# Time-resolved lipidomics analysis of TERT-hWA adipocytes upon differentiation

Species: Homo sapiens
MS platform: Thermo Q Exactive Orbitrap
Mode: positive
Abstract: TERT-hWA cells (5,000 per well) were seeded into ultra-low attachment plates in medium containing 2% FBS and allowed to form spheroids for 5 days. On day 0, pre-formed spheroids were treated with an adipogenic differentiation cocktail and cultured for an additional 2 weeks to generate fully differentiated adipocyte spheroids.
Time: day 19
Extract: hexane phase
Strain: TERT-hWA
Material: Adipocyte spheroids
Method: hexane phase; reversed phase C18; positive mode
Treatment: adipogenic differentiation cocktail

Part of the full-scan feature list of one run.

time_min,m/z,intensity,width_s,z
18.41,497.425,6.0e4,159,-
18.41,615.488,4.8e4,16,-
18.46,281.165,6.5e4,111,-
18.46,260.194,6.2e4,43,-
18.46,274.201,4.7e4,35,-
18.50,761.607,1.7e5,16,-
18.50,252.997,7.8e4,338,-
18.50,769.634,7.7e4,38,-
18.50,795.650,5.6e4,27,-
18.50,465.378,5.4e4,48,-
18.50,495.834,5.2e4,43,-
18.50,582.594,5.1e4,24,-
18.55,925.726,1.8e5,14,1
18.55,311.929,1.4e5,504,-
18.55,828.810,1.0e5,550,-
18.55,384.208,7.6e4,46,-
18.55,299.147,6.6e4,43,-
18.55,305.252,6.3e4,298,-
18.55,283.190,4.8e4,46,-
18.60,437.876,1.4e5,709,-
18.60,372.136,7.7e4,51,-
18.60,366.264,6.6e4,130,-
18.60,252.181,5.0e4,16,-
18.64,379.917,2.0e5,547,-
18.64,853.669,1.8e5,13,1
18.64,342.869,1.7e5,57,-
18.64,344.866,1.2e5,317,-
18.64,577.539,1.1e5,43,-
18.64,431.918,7.6e4,426,-
18.64,476.905,4.9e4,35,-
18.68,558.858,1.1e5,658,-
18.68,626.845,8.8e4,547,-
18.73,422.882,1.9e5,512,-
18.73,389.254,6.1e4,92,-
18.73,470.813,5.4e4,35,-
18.73,434.781,4.9e4,49,-
18.78,441.298,1.8e5,40,-
18.78,261.110,8.6e4,499,-
18.78,616.816,8.3e4,504,-
18.78,359.205,7.9e4,49,-
18.78,253.142,4.6e4,16,-
18.82,583.880,1.5e5,508,-
18.82,425.215,9.2e4,51,-
18.82,348.990,8.3e4,35,-
18.82,567.322,7.7e4,46,-
18.82,320.316,6.8e4,40,-
18.82,400.828,6.4e4,40,-
18.82,890.673,6.0e4,11,-
18.82,588.553,5.7e4,27,-
18.82,276.879,5.6e4,32,-
18.82,267.121,5.1e4,13,-
18.82,332.916,5.1e4,35,-
18.82,604.791,4.6e4,24,-
18.86,410.857,2.2e5,54,-
18.86,447.905,1.9e5,515,-
18.86,553.460,1.8e5,29,1
18.86,1072.741,1.3e5,13,-
18.86,369.888,1.2e5,711,-
18.86,801.638,1.1e5,13,-
18.86,469.330,7.6e4,38,-
18.86,301.901,7.5e4,46,-
18.86,269.136,6.9e4,40,-
18.86,538.801,5.6e4,27,-
18.86,402.825,5.5e4,38,-
18.86,362.759,4.9e4,16,-
18.86,567.893,4.3e4,19,-
18.86,563.822,4.3e4,24,-
18.91,284.910,2.4e5,827,-
18.91,255.059,2.2e5,38,-
18.91,927.742,2.2e5,16,1
18.91,393.298,1.9e5,35,1
18.91,490.870,1.5e5,698,-
18.91,351.100,1.5e5,38,-
18.91,505.864,1.1e5,59,-
18.91,548.829,1.0e5,54,-
18.91,682.807,1.0e5,725,-
18.91,315.178,1.0e5,418,-
18.91,481.285,8.8e4,32,-
18.91,350.987,8.2e4,35,-
18.91,684.804,8.2e4,722,-
18.91,422.327,6.8e4,51,-
18.91,408.917,6.2e4,38,-
18.91,560.522,5.9e4,21,-
18.91,468.816,5.7e4,35,-
18.91,349.060,5.5e4,30,-
18.91,335.175,5.2e4,21,-
18.91,536.804,5.2e4,30,-
18.91,283.152,5.0e4,21,-
18.91,285.298,4.8e4,35,-
18.91,420.969,4.7e4,24,-
18.91,332.332,4.4e4,13,-
18.95,317.115,1.5e5,38,-
18.95,412.854,1.4e5,51,-
18.95,309.204,1.3e5,51,-
18.95,480.841,1.2e5,51,-
18.95,863.712,9.9e4,16,1
18.95,363.930,8.2e4,432,-
18.95,686.440,6.4e4,35,-
18.95,313.162,6.3e4,59,-
18.95,499.905,6.0e4,536,-
18.95,331.223,5.8e4,40,-
18.95,427.847,5.7e4,38,-
18.95,251.164,5.2e4,57,-
18.95,391.108,4.9e4,27,-
19.00,692.835,1.9e5,650,-
19.00,450.358,5.7e4,43,-
19.00,332.999,5.1e4,24,-
19.00,359.859,4.4e4,19,-
19.04,493.409,9.9e4,210,-
19.04,380.280,8.8e4,207,-
19.04,754.694,8.5e4,46,-
19.04,352.248,6.6e4,314,-
19.04,272.259,6.2e4,51,-
19.04,284.993,6.2e4,46,-
19.04,295.212,5.9e4,51,-
19.04,251.128,5.7e4,319,-
19.04,478.179,5.6e4,49,-
19.09,925.804,2.3e5,14,-
19.09,770.852,1.3e5,512,-
19.09,884.770,1.2e5,14,1
19.09,838.838,1.0e5,413,-
19.09,750.560,8.6e4,207,-
19.09,335.221,7.9e4,384,-
19.09,428.199,7.9e4,413,-
19.09,340.929,7.3e4,488,-
19.09,261.243,7.1e4,445,-
19.09,295.227,6.5e4,421,-
19.09,268.176,5.9e4,360,-
19.09,470.246,5.8e4,51,-
19.09,479.393,5.5e4,84,-
19.09,271.189,4.8e4,27,-
19.09,402.358,4.6e4,19,-
19.13,909.669,2.0e5,11,-
19.13,962.839,1.7e5,14,1
19.13,1055.672,1.6e5,11,-
19.13,987.683,1.6e5,14,1
19.13,950.800,1.4e5,11,-
19.13,583.378,9.6e4,103,-
19.13,400.298,6.2e4,49,-
19.13,252.181,6.1e4,22,-
19.13,326.342,5.8e4,43,-
19.13,303.290,5.5e4,43,-
19.18,324.275,1.9e5,285,-
19.18,283.175,5.5e4,27,-
19.22,268.212,1.7e5,92,-
19.22,554.177,9.9e4,922,-
19.22,462.147,7.5e4,97,-
19.27,890.776,2.0e5,16,1
19.27,1019.622,1.8e5,19,-
19.27,483.409,1.7e5,1115,-
19.27,439.383,1.4e5,1120,-
19.27,352.306,1.0e5,1035,-
19.31,600.469,1.5e5,1059,-
19.31,299.258,1.0e5,842,-
19.31,290.284,9.2e4,392,-
19.31,263.081,8.1e4,46,-
19.31,377.327,7.6e4,1056,-
19.31,286.201,6.4e4,19,-
19.31,407.280,6.3e4,19,-
19.36,820.567,1.6e5,16,-
19.36,333.300,1.3e5,815,-
19.36,1087.615,1.2e5,16,-
19.36,571.462,1.1e5,882,-
19.36,285.298,7.4e4,48,-
19.36,301.162,7.4e4,70,-
19.36,258.170,7.1e4,49,-
19.36,324.237,7.0e4,22,-
19.40,314.269,2.3e5,300,-
19.40,278.132,1.0e5,24,-
19.40,300.253,6.5e4,27,-
19.45,858.756,2.1e5,51,1
19.45,362.225,6.5e4,35,-
19.45,257.099,6.5e4,38,-
19.49,857.637,2.3e5,16,1
19.49,935.649,1.8e5,14,-
19.49,910.802,1.6e5,14,-
19.49,256.176,7.8e4,1155,-
19.54,300.202,1.3e5,1128,-
19.54,920.702,1.1e5,13,-
19.54,903.822,9.8e4,16,-
19.54,948.805,8.8e4,11,-
19.54,409.372,8.2e4,788,-
19.54,799.601,7.8e4,11,-
19.54,283.226,6.8e4,111,-
19.54,334.186,4.8e4,24,-
19.58,916.829,1.3e5,19,-
19.58,495.440,1.1e5,19,-
19.58,583.378,9.8e4,202,-
19.58,513.420,7.7e4,459,-
19.58,272.259,6.1e4,523,-
19.63,852.798,2.1e5,19,-
19.63,854.717,2.1e5,22,-
19.63,811.756,6.5e4,11,-
19.63,274.165,5.5e4,24,-
19.72,943.715,1.6e5,13,1
19.72,950.814,1.2e5,30,-
19.72,682.807,1.1e5,57,-
19.72,881.698,8.6e4,24,-
19.72,261.110,8.1e4,43,-
19.72,270.978,6.1e4,35,-
